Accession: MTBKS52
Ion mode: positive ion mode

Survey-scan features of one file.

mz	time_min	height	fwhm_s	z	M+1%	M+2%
1081.277	0.95	2.2e1	3	-	-	-
101.025	0.95	2.0e1	4	-	-	-
1580.004	0.95	1.8e1	3	-	-	-
133.064	0.95	1.7e1	7	-	-	-
120.067	0.95	1.7e1	3	-	-	-
217.132	0.96	5.0e1	2	-	-	-
414.053	0.96	4.5e1	4	-	-	-
1066.331	0.96	4.3e1	3	-	-	-
618.242	0.96	4.2e1	2	-	-	-
1033.319	0.96	3.4e1	2	-	-	-
370.087	0.96	3.3e1	5	-	-	-
294.009	0.96	1.7e1	4	-	-	-
146.096	0.96	3.1e1	3	-	-	-
736.161	0.96	1.1e1	4	-	-	-
382.873	0.97	2.0e1	5	-	-	-
836.139	0.98	5.3e1	5	-	-	-
517.011	0.98	5.2e1	5	-	-	-
837.150	0.98	5.2e1	5	-	-	-
859.138	0.98	4.9e1	3	-	-	-
592.011	0.99	1.3e1	4	-	-	-
495.024	1.00	4.6e1	6	-	-	-
265.021	1.00	3.9e1	5	-	-	-
397.047	1.00	3.3e1	4	-	-	-
455.117	1.00	1.6e1	4	-	-	-
116.042	1.00	1.0e1	5	-	-	-
531.069	1.01	4.1e1	4	-	-	-
368.013	1.01	2.0e1	3	-	-	-
897.093	1.01	1.3e1	3	-	-	-
482.039	1.01	1.0e1	3	-	-	-
460.211	1.01	5.5e1	4	-	-	-
494.018	1.01	2.3e1	4	-	-	-
530.071	1.01	1.8e1	6	-	-	-
123.055	1.03	1.1e1	3	-	-	-
177.963	1.03	1.0e1	5	-	-	-
533.081	1.05	1.3e1	3	-	-	-
322.976	1.06	2.3e1	6	-	-	-
141.967	1.06	1.4e1	3	-	-	-
451.052	1.07	1.1e1	4	-	-	-
286.925	1.07	1.0e1	5	-	-	-
185.012	1.07	3.5e1	6	-	-	-
131.039	1.07	1.1e1	9	-	-	-
231.976	1.08	1.5e1	7	-	-	-
205.957	1.09	2.9e1	9	-	-	-
333.972	1.10	2.1e1	3	-	-	-
395.001	1.10	1.9e1	3	-	-	-
531.065	1.10	1.7e1	4	-	-	-
127.040	1.11	2.0e1	4	-	-	-
158.973	1.11	1.1e1	6	-	-	-
321.970	1.12	3.8e1	3	-	-	-
393.994	1.12	2.1e1	4	-	-	-
129.021	1.12	1.5e1	10	-	-	-
397.040	1.14	1.2e1	5	-	-	-
143.040	1.15	1.9e1	7	-	-	-
325.051	1.16	2.5e1	2	-	-	-
113.969	1.16	2.3e1	5	-	-	-
145.054	1.16	1.1e1	4	-	-	-
158.963	1.17	2.4e1	2	-	-	-
101.023	1.18	1.5e1	12	-	-	-
143.034	1.18	1.1e1	4	-	-	-
130.970	1.18	1.9e1	5	-	-	-
127.044	1.20	1.8e1	3	-	-	-
113.967	1.21	2.6e1	11	-	-	-
143.961	1.21	1.6e1	4	-	-	-
247.045	1.22	2.9e1	6	-	-	-
128.955	1.23	2.6e1	6	-	-	-
152.060	1.25	3.3e1	4	-	-	-
148.063	1.25	2.4e1	4	-	-	-
275.992	1.25	1.9e1	3	-	-	-
495.027	1.26	1.3e1	3	-	-	-
217.958	1.26	1.0e1	5	-	-	-
113.966	1.27	2.5e1	3	-	-	-
169.995	1.28	1.6e1	4	-	-	-
543.070	1.28	1.3e1	3	-	-	-
101.026	1.29	2.1e1	4	-	-	-
405.993	1.29	1.6e1	3	-	-	-
136.066	1.30	4.5e1	3	-	-	-
112.053	1.30	2.6e1	2	-	-	-
189.044	1.30	2.5e1	8	-	-	-
115.041	1.30	2.5e1	5	-	-	-
157.019	1.30	2.4e1	8	-	-	-
459.212	1.30	1.0e1	4	-	-	-
124.047	1.33	2.7e1	3	-	-	-
130.973	1.34	3.3e1	12	-	-	-
277.042	1.35	3.3e1	5	-	-	-
113.027	1.35	2.0e1	4	-	-	-
148.066	1.36	1.8e1	5	-	-	-
257.952	1.36	1.1e1	4	-	-	-
305.984	1.38	1.0e1	4	-	-	-
128.955	1.39	2.9e1	12	-	-	-
261.063	1.39	2.2e1	5	-	-	-
227.022	1.39	1.9e1	6	-	-	-
191.024	1.40	1.1e1	6	-	-	-
101.029	1.41	1.3e1	4	-	-	-
104.055	1.42	2.6e1	4	-	-	-
247.052	1.42	1.2e1	4	-	-	-
231.018	1.42	1.0e1	6	-	-	-
125.026	1.46	4.9e1	3	-	-	-
115.042	1.46	1.4e1	10	-	-	-
227.024	1.47	5.4e1	4	-	-	-
247.133	1.47	4.7e1	3	-	-	-
